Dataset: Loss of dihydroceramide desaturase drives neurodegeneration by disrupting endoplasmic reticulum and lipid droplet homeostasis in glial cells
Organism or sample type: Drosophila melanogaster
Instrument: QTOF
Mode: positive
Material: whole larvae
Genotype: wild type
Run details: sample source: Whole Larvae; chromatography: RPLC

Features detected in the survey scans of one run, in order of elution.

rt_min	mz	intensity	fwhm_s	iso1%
17.51	1502.016	2.3e3	7	-
17.52	711.541	8.7e3	6	46
17.52	596.489	4.2e3	7	47
17.52	764.509	2.0e3	9	35
17.53	1504.029	1.4e3	7	61
17.53	847.479	1.4e3	10	45
17.55	642.566	1.5e3	5	63
17.55	1506.047	1.4e3	5	119
17.56	1484.064	2.4e3	5	82
17.57	558.475	7.8e3	6	32
17.57	1462.083	2.5e3	6	99
17.57	794.651	1.9e3	7	56
17.57	123.085	1.5e3	4	-
17.59	652.587	2.4e3	8	-
17.59	731.558	1.6e3	7	-
17.59	1151.940	1.8e3	6	76
17.59	828.506	1.6e3	8	-
17.59	561.499	1.3e3	3	-
17.60	666.603	8.0e3	6	45
17.60	565.483	3.4e3	5	40
17.60	834.510	1.3e3	9	-
17.61	603.532	9.6e3	7	46
17.61	831.658	9.6e3	6	56
17.61	1488.099	8.3e3	5	102
17.61	1510.080	7.6e3	5	107
17.61	1532.063	4.3e3	5	110
17.61	282.279	2.6e3	34	-
17.61	802.610	2.6e3	8	-
17.61	1510.582	2.5e3	4	63
17.61	817.641	2.0e3	6	59
17.61	1109.702	1.9e3	6	74
17.61	1521.069	1.8e3	4	170
17.61	668.624	1.5e3	7	-
17.62	1532.564	2.4e3	5	196
17.62	1160.290	1.8e3	5	112
17.63	1554.044	1.8e3	6	118
17.63	812.535	1.7e3	7	53
17.63	1533.567	1.4e3	5	169
17.63	544.503	1.4e3	6	-
17.64	939.822	6.9e3	5	66
17.64	625.587	1.9e3	14	42
17.64	857.508	1.7e3	12	-
17.64	397.380	1.6e3	14	-
17.64	1171.785	1.5e3	6	38
17.64	803.610	1.5e3	7	-
17.64	765.554	3.3e3	7	-
17.64	850.488	1.7e3	8	-
17.64	550.518	1.5e3	5	-
17.65	804.492	2.4e3	9	48
17.66	562.515	7.8e3	13	50
17.66	856.505	3.6e3	9	-
17.66	609.520	2.6e3	10	58
17.66	624.559	2.1e3	8	-
17.66	618.485	2.0e3	5	51
17.66	983.859	1.8e3	5	63
17.66	924.492	1.7e3	10	-
17.66	846.478	1.5e3	5	-
17.67	873.493	2.0e3	6	46
17.67	997.875	1.9e3	5	59
17.67	605.316	1.7e3	7	-
17.68	961.804	6.5e3	6	58
17.68	750.583	6.1e3	13	53
17.68	667.631	3.0e3	2	-
17.68	549.451	2.1e3	2	-
17.69	285.243	2.1e3	6	-
17.70	549.442	1.8e3	4	56
17.71	1124.976	4.7e3	5	75
17.71	611.608	3.2e3	7	-
17.71	764.638	1.4e3	10	65
17.73	728.601	2.2e3	10	-
17.74	800.616	3.8e3	11	55
17.74	622.504	1.5e3	14	-
17.74	628.487	1.5e3	4	-
17.74	612.611	1.4e3	5	-
17.74	583.558	4.5e3	5	-
17.74	998.288	4.0e3	5	82
17.74	638.608	1.7e3	9	-
17.75	1098.013	5.2e3	4	93
17.78	728.560	8.6e3	6	48
17.78	577.429	2.7e3	5	-
17.78	1135.718	2.3e3	6	76
17.79	549.415	1.4e3	87	-
17.79	1157.700	1.4e3	6	-
17.79	1150.992	1.7e3	4	72
17.80	730.557	1.4e3	9	49
17.82	573.491	2.8e3	9	38
17.82	572.494	2.8e3	16	-
17.82	632.459	1.7e3	6	-
17.84	692.618	2.4e3	5	58
17.84	593.425	1.4e3	12	-
17.84	337.274	2.2e3	6	35
17.85	526.432	1.4e3	82	-
17.88	123.089	2.0e3	41	-
17.90	586.516	2.0e3	7	54
17.93	122.096	3.1e3	499	-
17.93	792.595	3.1e3	5	48
17.93	752.601	1.9e3	6	56
17.93	564.534	1.3e3	8	-
17.94	118.150	1.4e3	75	-
17.95	84.960	3.7e3	291	-
17.95	1161.734	1.8e3	5	67
17.97	568.566	3.1e3	16	-
17.99	155.129	2.3e3	57	-
17.99	220.935	2.0e3	48	-
17.99	813.558	1.5e3	6	68
17.99	792.616	1.5e3	2	-
18.01	591.438	1.4e3	6	-
18.03	732.554	5.0e3	8	-
18.03	575.466	2.2e3	6	-
18.05	655.470	5.9e3	10	50
18.05	634.540	4.9e3	10	53
18.05	425.214	2.2e3	47	-
18.06	639.496	8.9e3	10	44
18.07	578.660	1.8e3	8	52
18.08	540.535	2.3e3	9	-
18.08	575.489	1.5e3	2	-
18.11	327.254	1.7e3	6	-
18.12	639.659	6.2e3	10	23
18.12	595.589	2.0e3	9	42
18.12	562.517	1.6e3	6	-
18.13	624.640	6.1e3	10	50
18.13	805.580	1.7e3	6	68
18.13	772.618	1.4e3	8	-
18.13	559.517	5.2e3	10	49
18.13	538.539	4.7e3	10	21
18.13	642.566	2.5e3	6	43
18.14	574.503	1.7e3	4	-
18.14	628.551	1.3e3	6	-
18.15	656.582	3.7e3	6	48
18.15	490.425	1.6e3	13	-
18.20	810.598	3.9e3	6	53
18.20	601.480	1.6e3	17	-
18.25	682.598	2.8e3	6	52
18.25	129.102	1.6e3	24	-
18.26	814.632	2.9e3	11	57
18.26	574.516	1.9e3	10	53
18.26	639.525	1.3e3	2	-
18.27	668.583	2.2e3	6	-
18.30	704.557	1.9e3	6	59
18.32	160.181	2.5e3	43	-
18.34	604.526	2.1e3	6	-
18.36	694.598	1.6e3	7	58
18.37	645.449	8.4e3	7	53
18.37	708.613	2.2e3	6	63
18.38	665.655	3.0e3	6	-
18.39	602.491	3.3e3	5	51
18.39	818.591	1.5e3	7	55
18.39	647.453	1.5e3	8	-
18.39	651.639	1.5e3	6	57
18.42	90.977	2.4e3	9	-
18.42	303.226	2.0e3	46	-
18.44	563.465	2.6e3	6	-
18.44	805.580	2.0e3	7	55
18.45	164.922	1.9e3	45	-
18.46	800.624	1.4e3	10	63
18.48	1072.307	2.5e3	4	97
18.49	730.573	4.8e3	7	50
18.51	792.556	6.0e3	11	53
18.52	1347.881	3.4e3	6	96
18.53	778.590	8.0e3	7	55
18.53	768.559	7.7e3	6	51
18.53	790.532	3.9e3	6	54
18.54	1342.925	2.1e3	5	89
18.55	657.469	2.3e3	5	-
18.55	313.274	1.7e3	6	-
18.56	549.487	4.6e3	5	40
18.56	1155.971	2.9e3	4	71
18.56	787.555	1.4e3	9	-
18.57	650.535	4.0e3	6	50
18.57	668.619	2.4e3	6	48
18.57	285.242	1.3e3	6	-
18.57	794.566	1.6e3	11	-
18.58	655.490	3.1e3	6	-
18.59	772.586	2.4e3	8	60
18.59	671.465	1.7e3	5	-
18.62	612.182	1.4e3	5	-
18.65	610.184	3.4e3	6	62
18.66	311.258	2.2e3	11	-
18.66	1277.941	1.8e3	6	95
18.66	683.487	1.7e3	16	-
18.67	717.590	1.8e3	6	52
18.67	694.635	1.5e3	11	65
18.68	575.503	2.2e3	9	-
18.69	339.289	1.9e3	7	-
18.76	773.588	1.3e3	7	-
18.76	590.546	3.5e3	12	44
18.77	630.543	5.2e3	6	53
18.78	129.102	1.5e3	7	-
18.84	123.088	2.0e3	15	-
18.86	657.485	9.0e3	6	48
18.87	636.556	9.7e3	6	48
18.87	624.605	2.2e3	5	56
18.88	548.540	7.7e3	6	43
18.88	653.656	3.5e3	6	50
18.88	610.586	2.3e3	6	46
18.89	667.671	6.4e3	6	52
18.89	604.506	5.5e3	7	46
18.94	149.023	1.4e3	57	-
19.01	288.922	2.0e3	137	-
19.06	129.102	1.4e3	52	-
